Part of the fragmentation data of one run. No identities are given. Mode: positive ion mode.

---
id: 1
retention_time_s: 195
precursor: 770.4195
moz: [103.018,139.109,147.045,149.095,191.107,279.125,337.101,626.028,717.409,718.399]
RelativeIntensity: [50.4,23.5,95.6,22.6,22.6,33.0,30.4,23.5,100.0,46.9]

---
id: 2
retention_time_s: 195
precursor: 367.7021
moz: [147.049,155.096,183.095,205.113,206.103,271.152,349.193,365.133,365.193,366.137]
RelativeIntensity: [4.9,5.9,5.5,8.6,4.9,4.9,10.7,100.0,17.9,24.8]

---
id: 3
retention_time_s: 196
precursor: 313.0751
moz: [103.052,105.032,143.024,149.058,151.037,177.090,279.143,279.188,311.168,311.191]
RelativeIntensity: [8.1,58.7,9.6,100.0,35.2,11.3,11.0,13.1,11.9,9.3]

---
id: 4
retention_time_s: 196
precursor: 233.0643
moz: [105.035,109.104,123.044,157.095,163.074,163.117,194.084,207.066,216.111,222.082]
RelativeIntensity: [61.9,61.9,52.4,52.4,100.0,61.9,71.4,54.8,69.1,69.1]

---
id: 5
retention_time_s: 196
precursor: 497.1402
moz: [125.061,151.037,152.040,169.047,185.079,186.082,295.078,296.075,313.089,337.102]
RelativeIntensity: [17.2,100.0,19.9,30.9,28.3,11.7,24.0,11.2,39.3,13.5]

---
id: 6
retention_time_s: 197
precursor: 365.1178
moz: [133.086,148.085,153.086,195.096,243.092,247.145,251.121,269.088,363.176,363.213]
RelativeIntensity: [49.1,54.2,49.1,61.0,66.1,52.5,45.7,49.1,100.0,59.3]

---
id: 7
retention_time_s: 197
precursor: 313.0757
moz: [105.032,119.083,149.057,151.038,197.118,239.112,257.069,288.099,311.145,311.186]
RelativeIntensity: [32.3,7.7,100.0,13.9,8.3,7.7,7.7,8.0,17.2,9.2]

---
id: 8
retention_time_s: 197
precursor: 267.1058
moz: [137.139,171.083,191.107,221.154,227.034,245.045,247.083,249.157,263.051,265.139]
RelativeIntensity: [33.7,33.7,47.4,33.7,48.4,74.8,30.5,38.9,38.9,100.0]

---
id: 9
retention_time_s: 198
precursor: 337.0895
moz: [177.013,195.041,197.017,215.994,252.064,271.106,275.197,293.169,335.182,335.212]
RelativeIntensity: [25.0,25.0,24.0,26.0,28.8,26.9,26.0,25.0,100.0,44.2]

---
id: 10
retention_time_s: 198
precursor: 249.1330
moz: [136.075,138.133,161.132,165.019,191.060,194.056,209.119,211.064,218.047,220.095]
RelativeIntensity: [87.5,95.8,91.6,91.6,100.0,100.0,95.8,91.6,91.6,91.6]

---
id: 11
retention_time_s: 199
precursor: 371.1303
moz: [123.042,161.058,167.069,187.072,235.074,247.081,309.109,321.112,341.132,353.133]
RelativeIntensity: [15.5,30.7,100.0,24.8,18.7,16.2,35.6,26.2,40.0,25.0]

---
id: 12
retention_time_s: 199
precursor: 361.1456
moz: [105.032,163.074,164.077,167.069,181.081,189.088,285.108,315.123,317.136,359.172]
RelativeIntensity: [56.5,100.0,17.0,15.3,16.5,41.6,12.3,12.3,17.0,11.9]

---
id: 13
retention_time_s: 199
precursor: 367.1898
moz: [123.043,251.120,291.152,309.163,365.134,365.187]
RelativeIntensity: [4.3,9.4,5.5,9.1,100.0,8.8]

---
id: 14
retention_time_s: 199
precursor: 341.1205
moz: [105.033,113.081,137.054,163.074,164.075,205.065,256.130,263.103,279.103,339.105]
RelativeIntensity: [34.5,6.7,6.7,100.0,9.9,9.9,9.2,8.9,9.2,13.6]

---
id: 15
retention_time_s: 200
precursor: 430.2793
moz: [131.105,133.085,141.086,175.131,177.110,219.152,263.184,275.052,413.271,414.272]
RelativeIntensity: [34.6,32.0,11.4,28.6,26.9,13.8,19.4,18.2,100.0,39.2]

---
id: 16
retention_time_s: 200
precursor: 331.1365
moz: [105.032,137.058,149.058,151.075,181.060,189.090,255.101,285.106,287.126,313.143]
RelativeIntensity: [29.4,21.5,100.0,59.6,22.5,25.8,27.4,33.0,85.2,41.9]

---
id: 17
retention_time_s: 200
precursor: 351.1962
moz: [124.008,151.093,204.107,220.093,227.040,235.095,263.094,333.205,333.686,349.188]
RelativeIntensity: [42.4,56.2,37.0,34.2,34.2,100.0,32.9,34.2,37.0,58.9]

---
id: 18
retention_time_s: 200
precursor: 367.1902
moz: [251.126,309.164,365.134,365.188]
RelativeIntensity: [15.7,5.6,100.0,10.3]

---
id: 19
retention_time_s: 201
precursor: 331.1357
moz: [105.032,149.057,150.061,151.071,189.089,195.077,253.116,277.177,285.111,287.123]
RelativeIntensity: [24.2,100.0,21.5,21.9,16.1,11.5,9.3,20.1,11.5,18.1]

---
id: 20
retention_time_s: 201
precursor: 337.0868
moz: [149.129,181.057,203.102,221.029,230.990,235.972,236.987,290.137,303.298,335.181]
RelativeIntensity: [12.9,12.9,13.4,12.4,12.9,12.4,12.4,12.9,12.4,100.0]

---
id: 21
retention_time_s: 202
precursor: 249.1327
moz: [105.032,129.030,155.036,159.054,168.070,191.053,228.047,232.081,241.078,247.098]
RelativeIntensity: [100.0,74.3,100.0,82.8,85.7,88.5,94.3,94.3,77.1,80.0]

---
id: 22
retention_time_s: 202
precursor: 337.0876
moz: [105.031,108.018,153.049,181.049,197.012,205.042,215.018,335.111,335.180,335.219]
RelativeIntensity: [9.3,10.4,11.8,23.9,12.1,10.0,13.5,24.6,100.0,9.7]

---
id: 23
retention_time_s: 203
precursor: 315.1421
moz: [105.032,149.058,150.062,177.089,211.074,223.073,225.089,279.135,280.139,297.147]
RelativeIntensity: [49.2,100.0,22.4,13.5,39.5,16.2,11.7,88.3,11.5,14.7]

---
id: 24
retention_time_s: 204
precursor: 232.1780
moz: [89.081,105.033,106.085,117.091,171.136,172.135,191.063,215.067,216.068,230.047]
RelativeIntensity: [6.1,8.2,20.3,6.5,100.0,8.0,7.3,19.3,7.1,6.5]

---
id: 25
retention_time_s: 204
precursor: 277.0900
moz: [116.998,133.063,142.074,165.124,170.050,232.088,232.165,241.165,258.247,262.139]
RelativeIntensity: [53.4,51.1,57.8,51.1,55.6,57.8,55.6,53.4,53.4,100.0]

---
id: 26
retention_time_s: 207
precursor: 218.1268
moz: [101.059,105.034,111.043,129.053,132.088,183.097,189.043,197.009,201.110,202.117]
RelativeIntensity: [13.3,8.6,40.6,20.6,6.8,11.2,7.0,8.3,100.0,24.0]

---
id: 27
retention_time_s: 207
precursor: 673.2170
moz: [137.057,151.038,153.053,163.074,169.049,181.047,182.053,313.092,327.155,343.105]
RelativeIntensity: [19.2,100.0,14.7,13.4,19.2,41.5,17.0,83.8,12.9,13.2]

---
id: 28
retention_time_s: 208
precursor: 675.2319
moz: [137.057,151.038,152.040,169.050,313.090,314.090,327.158,337.101,365.133,366.139]
RelativeIntensity: [10.7,100.0,6.9,13.8,55.7,11.0,6.7,16.3,20.8,6.3]

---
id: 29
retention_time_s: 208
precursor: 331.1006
moz: [105.031,105.059,106.034,149.058,150.059,197.051,271.099,273.076,275.198,299.085]
RelativeIntensity: [17.7,6.4,7.2,100.0,9.0,7.6,14.5,6.2,7.8,7.2]

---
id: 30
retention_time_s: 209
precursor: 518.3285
moz: [131.106,133.082,177.110,219.156,221.134,222.147,265.163,498.492,501.324,502.326]
RelativeIntensity: [20.6,18.5,17.1,13.2,17.1,15.3,11.7,15.0,100.0,29.9]

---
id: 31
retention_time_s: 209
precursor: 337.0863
moz: [101.095,109.096,219.141,234.131,254.142,273.202,298.114,329.692,335.120,335.181]
RelativeIntensity: [19.4,21.8,20.2,19.4,19.4,20.2,20.2,22.6,24.2,100.0]

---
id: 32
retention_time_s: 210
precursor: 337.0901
moz: [155.105,183.077,214.125,222.097,247.090,275.085,288.116,303.156,335.146,335.179]
RelativeIntensity: [13.7,11.5,10.6,10.6,11.1,11.9,16.8,10.6,12.4,100.0]

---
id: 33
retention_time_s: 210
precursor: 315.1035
moz: [105.032,149.058,150.062,151.038,159.082,165.088,177.088,215.089,313.161,313.271]
RelativeIntensity: [30.1,100.0,13.8,11.4,7.2,7.7,15.7,8.5,9.3,9.3]

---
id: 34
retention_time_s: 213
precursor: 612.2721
moz: [107.047,115.037,133.049,189.124,283.165,284.174,295.095,301.177,307.168,365.129]
RelativeIntensity: [24.9,43.6,21.6,16.2,100.0,54.3,23.7,29.5,78.0,23.7]

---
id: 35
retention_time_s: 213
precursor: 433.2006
moz: [107.047,131.046,133.065,147.077,187.110,307.167,308.170,349.175,361.179,379.194]
RelativeIntensity: [48.2,22.8,13.5,18.6,28.2,100.0,27.6,27.1,35.8,14.1]

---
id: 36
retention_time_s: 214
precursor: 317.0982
moz: [105.032,149.058,150.062,164.999,177.090,185.035,283.156,291.030,299.144,315.173]
RelativeIntensity: [23.9,100.0,23.9,8.6,11.9,12.8,9.4,11.1,15.6,12.5]

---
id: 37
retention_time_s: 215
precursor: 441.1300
moz: [123.040,155.060,175.006,176.057,224.057,233.077,275.129,380.235,392.660,439.228]
RelativeIntensity: [68.5,63.2,76.4,68.5,65.8,100.0,76.4,68.5,65.8,76.4]

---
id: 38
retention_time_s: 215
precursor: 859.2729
moz: [221.111,236.100,265.103,266.109,309.097,369.121,401.152,441.149,442.153,443.139]
RelativeIntensity: [7.1,8.6,11.6,8.2,6.0,7.1,8.6,100.0,40.6,6.9]

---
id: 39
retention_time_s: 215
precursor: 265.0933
moz: [102.046,115.051,145.066,173.057,174.060,190.059,191.065,203.069,205.084,217.083]
RelativeIntensity: [17.8,29.3,31.1,100.0,22.7,29.9,17.5,26.0,97.9,40.2]

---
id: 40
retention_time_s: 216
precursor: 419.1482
moz: [145.063,167.069,173.059,205.084,217.083,235.094,265.105,330.108,383.143,401.161]
RelativeIntensity: [19.4,24.4,18.3,100.0,41.5,30.7,31.9,24.9,36.5,22.3]

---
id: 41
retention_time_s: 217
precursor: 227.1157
moz: [107.045,121.061,135.115,136.118,145.100,149.057,163.110,173.091,181.121,209.115]
RelativeIntensity: [21.7,15.9,98.1,19.3,24.1,26.6,75.3,19.8,55.1,100.0]

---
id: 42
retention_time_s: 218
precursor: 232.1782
moz: [106.085,107.089,115.055,127.111,152.058,171.136,172.141,209.064,214.179,216.050]
RelativeIntensity: [100.0,15.9,6.7,8.7,6.7,65.8,14.5,6.9,12.4,6.7]

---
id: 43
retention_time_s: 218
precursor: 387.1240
moz: [167.070,305.077,319.096,337.104,338.104,339.120,351.119,357.130,369.132,370.130]
RelativeIntensity: [28.3,26.6,39.8,100.0,24.2,28.0,43.5,25.6,52.6,20.5]

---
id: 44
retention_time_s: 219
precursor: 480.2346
moz: [107.047,189.125,211.145,228.092,281.176,283.166,284.169,285.170,307.171,431.090]
RelativeIntensity: [31.6,14.6,10.2,10.2,10.2,100.0,21.5,14.2,11.3,10.2]

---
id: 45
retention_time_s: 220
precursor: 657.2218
moz: [107.049,181.047,182.051,199.061,235.096,259.089,315.168,340.108,343.099,655.387]
RelativeIntensity: [17.3,100.0,10.4,14.1,13.6,10.9,12.6,11.1,30.9,21.5]

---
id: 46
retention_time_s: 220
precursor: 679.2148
moz: [137.059,262.191,334.171,335.177,337.102,337.190,338.103,365.134,366.136,639.349]
RelativeIntensity: [7.7,5.8,6.0,6.6,46.1,7.7,11.8,100.0,27.8,5.6]

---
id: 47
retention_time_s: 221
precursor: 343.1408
moz: [105.032,106.034,112.087,163.074,164.077,211.168,230.143,255.125,279.189,311.226]
RelativeIntensity: [73.7,10.7,7.6,100.0,28.4,9.1,9.4,7.8,7.0,12.5]

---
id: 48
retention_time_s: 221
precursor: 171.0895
moz: [93.067,95.047,96.089,109.099,113.057,117.076,119.085,127.111,137.095,155.105]
RelativeIntensity: [8.0,7.7,7.4,58.3,12.2,7.4,19.9,11.9,47.0,100.0]

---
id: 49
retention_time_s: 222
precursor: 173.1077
moz: [95.085,109.099,114.060,115.054,119.082,137.094,154.998,155.105,156.107,171.099]
RelativeIntensity: [12.1,31.1,8.6,20.6,19.0,42.2,12.4,100.0,12.4,8.6]

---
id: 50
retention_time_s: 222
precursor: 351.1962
moz: [179.024,214.108,219.132,229.105,263.181,281.179,311.145,317.174,349.159,349.197]
RelativeIntensity: [22.2,24.1,22.2,25.9,31.5,22.2,22.2,25.0,38.9,100.0]

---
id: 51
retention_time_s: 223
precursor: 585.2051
moz: [125.060,151.036,153.053,178.078,247.100,253.081,325.107,359.146,360.153,389.155]
RelativeIntensity: [12.1,19.2,24.5,15.2,13.0,17.0,12.4,100.0,26.3,19.8]

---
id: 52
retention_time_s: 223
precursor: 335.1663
moz: [103.049,105.032,139.109,149.053,150.061,151.063,153.024,185.119,198.140,333.165]
RelativeIntensity: [33.3,42.7,33.3,100.0,85.3,36.0,36.0,33.3,33.3,80.0]

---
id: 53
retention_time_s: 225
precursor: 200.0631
moz: [91.053,92.055,129.052,137.132,155.014,156.017,157.015,157.112,183.120,185.032]
RelativeIntensity: [41.3,12.6,5.7,4.6,100.0,6.9,8.2,6.1,4.8,4.8]

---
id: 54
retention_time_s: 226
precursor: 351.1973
moz: [91.053,151.094,171.095,199.071,204.070,307.181,326.009,335.220,349.157,349.199]
RelativeIntensity: [31.4,36.0,30.2,32.6,32.6,30.2,30.2,32.6,41.9,100.0]

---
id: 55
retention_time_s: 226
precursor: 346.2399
moz: [105.031,107.084,163.074,164.075,193.157,211.168,275.196,293.214,311.216,312.222]
RelativeIntensity: [22.9,21.4,21.0,38.5,19.1,40.5,35.9,52.7,100.0,26.3]

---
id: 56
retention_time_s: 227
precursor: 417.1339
moz: [167.068,181.047,191.068,192.071,233.078,235.097,260.187,263.088,383.206,385.124]
RelativeIntensity: [30.1,61.2,100.0,24.3,17.5,28.5,15.5,18.1,17.8,20.1]

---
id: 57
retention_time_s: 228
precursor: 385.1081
moz: [153.052,191.071,221.054,293.079,295.094,323.089,324.096,325.101,355.114,369.132]
RelativeIntensity: [42.8,23.3,19.6,17.1,22.4,100.0,17.7,22.4,32.0,17.7]

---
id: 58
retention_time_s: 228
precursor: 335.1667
moz: [105.072,156.113,185.119,258.151,265.174,280.063,296.072,312.022,317.206,333.195]
RelativeIntensity: [78.8,81.8,78.8,78.8,81.8,69.7,96.9,75.8,100.0,75.8]

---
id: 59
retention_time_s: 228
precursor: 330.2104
moz: [105.034,125.058,149.058,150.062,197.118,209.115,210.119,277.179,295.187,296.193]
RelativeIntensity: [26.6,10.3,100.0,11.7,8.7,40.9,11.7,15.7,75.6,9.5]

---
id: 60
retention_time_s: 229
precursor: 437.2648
moz: [135.079,160.119,215.115,221.120,314.105,377.121,399.123,435.195,435.233,435.269]
RelativeIntensity: [36.6,43.7,33.8,38.0,35.2,40.8,36.6,56.3,100.0,85.9]

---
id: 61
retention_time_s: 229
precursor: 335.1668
moz: [105.033,149.057,150.060,166.055,167.066,185.113,193.094,199.059,333.164,333.199]
RelativeIntensity: [50.0,100.0,85.2,42.6,38.9,48.1,40.7,46.3,70.4,79.6]

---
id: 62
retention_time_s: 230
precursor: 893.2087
moz: [145.064,155.068,189.051,217.046,231.062,249.073,250.076,275.052,276.055,293.062]
RelativeIntensity: [13.8,21.0,13.2,38.6,11.4,100.0,16.3,72.4,11.1,52.3]

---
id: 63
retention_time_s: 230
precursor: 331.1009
moz: [105.032,149.058,164.060,167.050,180.052,181.063,182.072,271.094,295.187,299.086]
RelativeIntensity: [24.5,100.0,13.3,17.8,9.8,21.3,9.2,22.4,12.4,20.4]

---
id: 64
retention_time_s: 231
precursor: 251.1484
moz: [115.053,118.039,131.054,147.046,189.048,217.045,219.049,231.129,233.153,249.144]
RelativeIntensity: [31.4,23.8,44.8,23.8,31.4,38.1,22.9,23.8,48.6,100.0]

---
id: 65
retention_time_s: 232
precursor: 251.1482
moz: [130.082,140.109,148.082,210.095,222.114,224.100,225.096,233.145,240.113,249.142]
RelativeIntensity: [34.9,33.3,39.4,51.5,42.4,37.9,36.4,100.0,39.4,75.8]

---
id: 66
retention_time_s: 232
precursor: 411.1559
moz: [217.081,218.082,223.078,223.134,347.112,374.221,375.258,393.270,409.213,411.162]
RelativeIntensity: [100.0,24.8,14.4,10.1,8.9,9.8,10.7,10.4,8.9,24.8]

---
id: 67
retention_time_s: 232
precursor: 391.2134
moz: [157.084,213.109,231.121,251.045,262.116,355.209,373.220,374.220,377.321,391.208]
RelativeIntensity: [11.0,8.8,26.2,14.1,20.8,28.9,100.0,11.0,9.5,18.4]

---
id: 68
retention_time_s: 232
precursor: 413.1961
moz: [142.060,145.045,156.104,169.092,193.096,209.112,229.156,289.098,411.161,411.243]
RelativeIntensity: [17.9,19.4,17.9,19.4,18.7,22.4,20.1,20.1,100.0,28.4]

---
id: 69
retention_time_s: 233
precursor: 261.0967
moz: [125.095,138.996,194.943,198.911,200.082,221.111,224.027,225.141,233.067,255.135]
RelativeIntensity: [73.3,80.0,73.3,100.0,100.0,76.7,90.0,76.7,76.7,80.0]

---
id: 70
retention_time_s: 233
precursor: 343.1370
moz: [105.032,106.034,137.061,163.074,164.077,165.083,181.046,222.120,249.185,307.188]
RelativeIntensity: [49.0,8.1,6.8,100.0,15.4,6.3,6.6,7.1,7.1,7.8]

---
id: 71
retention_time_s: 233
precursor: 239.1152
moz: [105.032,106.033,163.074,164.077]
RelativeIntensity: [49.4,5.0,100.0,14.6]

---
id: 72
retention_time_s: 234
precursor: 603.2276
moz: [187.102,261.108,262.112,290.097,293.091,365.134,366.136,367.135,486.668,592.338]
RelativeIntensity: [4.3,19.4,5.4,4.1,4.3,100.0,40.1,9.2,4.1,4.5]

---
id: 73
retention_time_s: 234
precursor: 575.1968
moz: [136.084,180.106,261.107,262.111,297.107,337.103,338.105,339.110,346.670,420.709]
RelativeIntensity: [4.5,4.5,19.3,6.2,6.0,100.0,23.3,6.3,4.5,4.5]

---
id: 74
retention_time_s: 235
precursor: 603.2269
moz: [227.930,261.110,365.134,366.137,367.172,387.143,452.775,471.093,476.728,587.832]
RelativeIntensity: [7.8,20.8,100.0,39.9,7.5,11.8,9.0,8.4,9.2,7.5]

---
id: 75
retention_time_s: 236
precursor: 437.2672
moz: [135.121,167.074,195.032,235.108,257.133,319.100,410.121,434.258,435.225,435.269]
RelativeIntensity: [28.1,28.1,31.3,24.0,24.0,28.1,26.0,37.5,59.4,100.0]

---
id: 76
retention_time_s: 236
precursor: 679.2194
moz: [119.048,137.053,280.080,335.176,337.099,338.103,349.243,361.880,365.132,366.136]
RelativeIntensity: [5.9,6.4,6.4,7.5,57.3,14.1,6.8,6.8,100.0,34.5]

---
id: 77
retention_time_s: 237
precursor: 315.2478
moz: [105.032,123.044,130.938,137.062,149.058,150.062,177.087,212.199,213.205,313.157]
RelativeIntensity: [22.4,5.1,5.8,5.1,100.0,9.2,9.6,21.4,6.0,10.3]

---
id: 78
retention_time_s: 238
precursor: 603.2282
moz: [261.109,262.110,365.133,366.134,367.138]
RelativeIntensity: [24.9,5.2,100.0,27.1,5.2]

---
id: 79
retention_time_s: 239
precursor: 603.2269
moz: [261.108,262.114,263.110,279.162,365.132,366.136]
RelativeIntensity: [17.7,4.3,4.3,4.7,100.0,29.4]

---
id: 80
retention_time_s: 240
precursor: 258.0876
moz: [105.032,106.033,163.073,164.077,239.126,240.127]
RelativeIntensity: [44.4,6.4,100.0,28.2,43.2,12.9]

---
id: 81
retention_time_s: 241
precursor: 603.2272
moz: [259.095,261.108,262.112,337.097,363.166,365.133,366.136,410.133,601.346]
RelativeIntensity: [5.4,26.9,6.3,4.8,5.1,100.0,36.2,4.9,4.8]

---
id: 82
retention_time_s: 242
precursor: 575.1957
moz: [179.000,261.107,262.114,337.103,338.105,338.984,339.113,358.078,366.137,381.232]
RelativeIntensity: [6.2,70.9,15.5,100.0,28.9,6.6,8.6,16.9,6.8,6.2]

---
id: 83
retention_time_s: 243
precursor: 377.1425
moz: [179.000,258.100,259.100,277.073,295.082]
RelativeIntensity: [4.7,100.0,4.7,4.9,11.2]

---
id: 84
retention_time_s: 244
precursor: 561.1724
moz: [160.988,178.999,197.009,215.021,261.106,323.078,324.080,341.089,515.195,516.195]
RelativeIntensity: [26.7,19.2,28.4,10.2,20.9,100.0,17.5,52.9,31.8,13.6]

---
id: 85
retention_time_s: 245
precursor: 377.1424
moz: [160.991,179.001,197.082,258.042,258.100,259.104,295.081,317.167,334.051,359.251]
RelativeIntensity: [12.5,7.1,7.9,4.5,100.0,8.6,9.8,4.5,6.0,5.3]

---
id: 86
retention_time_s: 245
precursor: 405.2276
moz: [125.095,171.099,189.111,217.141,227.124,245.135,246.140,369.225,387.236,388.240]
RelativeIntensity: [14.2,24.9,13.5,72.3,29.9,100.0,27.4,55.2,93.6,25.6]

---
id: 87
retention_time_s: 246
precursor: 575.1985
moz: [189.130,261.108,262.112,335.177,337.102,338.104,365.129,537.322]
RelativeIntensity: [4.1,40.8,12.9,5.1,100.0,15.9,14.4,4.2]

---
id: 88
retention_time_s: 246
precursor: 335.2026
moz: [99.041,105.033,122.069,149.056,150.061,193.121,207.140,215.136,301.200,333.164]
RelativeIntensity: [33.3,49.3,33.3,100.0,49.3,32.0,30.7,30.7,34.7,40.0]

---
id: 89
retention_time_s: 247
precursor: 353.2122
moz: [121.067,125.097,139.076,139.111,212.986,233.891,246.130,297.184,313.200,351.211]
RelativeIntensity: [28.8,28.8,32.9,37.0,30.1,32.9,28.8,39.7,28.8,100.0]

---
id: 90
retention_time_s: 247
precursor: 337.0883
moz: [143.069,165.096,211.136,231.084,241.075,250.998,277.074,294.191,305.125,335.215]
RelativeIntensity: [32.4,33.8,36.6,36.6,31.0,33.8,32.4,31.0,32.4,100.0]

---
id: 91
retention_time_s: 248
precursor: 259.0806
moz: [88.074,106.085,111.046,163.075,164.080,199.167,200.172,200.211,201.180,240.128]
RelativeIntensity: [10.9,24.7,10.2,16.7,10.5,100.0,19.6,10.5,10.9,15.6]

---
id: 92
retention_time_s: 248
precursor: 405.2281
moz: [171.100,189.110,217.141,227.126,245.135,246.138,369.224,370.227,387.235,388.239]
RelativeIntensity: [14.3,8.3,21.2,32.9,37.0,7.9,20.3,9.4,100.0,18.7]

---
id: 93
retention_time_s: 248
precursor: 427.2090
moz: [120.087,139.111,219.106,227.153,235.169,270.704,339.130,424.199,425.210,425.246]
RelativeIntensity: [27.0,27.0,27.0,27.0,38.2,28.1,27.0,30.3,50.6,100.0]

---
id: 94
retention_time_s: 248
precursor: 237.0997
moz: [105.032,117.088,119.070,123.046,125.026,125.059,163.073,164.077,175.077,177.074]
RelativeIntensity: [31.8,6.5,4.5,4.5,4.3,4.5,100.0,15.6,5.0,4.8]

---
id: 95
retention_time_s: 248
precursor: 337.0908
moz: [102.930,105.032,142.976,150.980,168.862,172.120,233.955,254.196,312.033,335.186]
RelativeIntensity: [77.4,100.0,74.2,64.5,67.7,71.0,74.2,67.7,67.7,74.2]

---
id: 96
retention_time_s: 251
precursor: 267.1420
moz: [109.031,116.058,125.095,132.973,163.106,210.034,211.061,250.255,251.162,265.138]
RelativeIntensity: [53.8,56.4,53.8,56.4,66.7,56.4,61.5,59.0,97.5,100.0]

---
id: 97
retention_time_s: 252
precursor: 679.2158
moz: [167.099,337.100,338.109,363.165,365.135,366.137,367.142,441.175,499.306,627.709]
RelativeIntensity: [8.0,62.4,17.3,8.5,100.0,22.7,9.8,12.4,7.5,7.5]

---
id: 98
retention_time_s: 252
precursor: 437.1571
moz: [105.067,148.058,193.049,226.082,227.123,317.133,377.156,378.156,435.223,435.266]
RelativeIntensity: [12.4,11.9,12.4,12.8,12.8,17.0,100.0,28.4,19.7,24.8]

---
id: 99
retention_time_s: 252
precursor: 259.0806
moz: [89.061,103.070,118.095,157.047,163.074,164.080,175.109,183.141,199.165,210.075]
RelativeIntensity: [70.6,94.1,100.0,73.6,94.1,67.7,73.6,64.7,67.7,67.7]

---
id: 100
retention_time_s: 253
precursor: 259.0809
moz: [106.034,139.074,160.991,163.075,164.076,217.083,229.090,237.094,240.095,250.091]
RelativeIntensity: [54.4,56.5,54.4,69.6,73.9,58.7,58.7,100.0,65.2,60.9]

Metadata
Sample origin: Homo sapiens
Mass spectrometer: maXis
Material: skin swab
Project: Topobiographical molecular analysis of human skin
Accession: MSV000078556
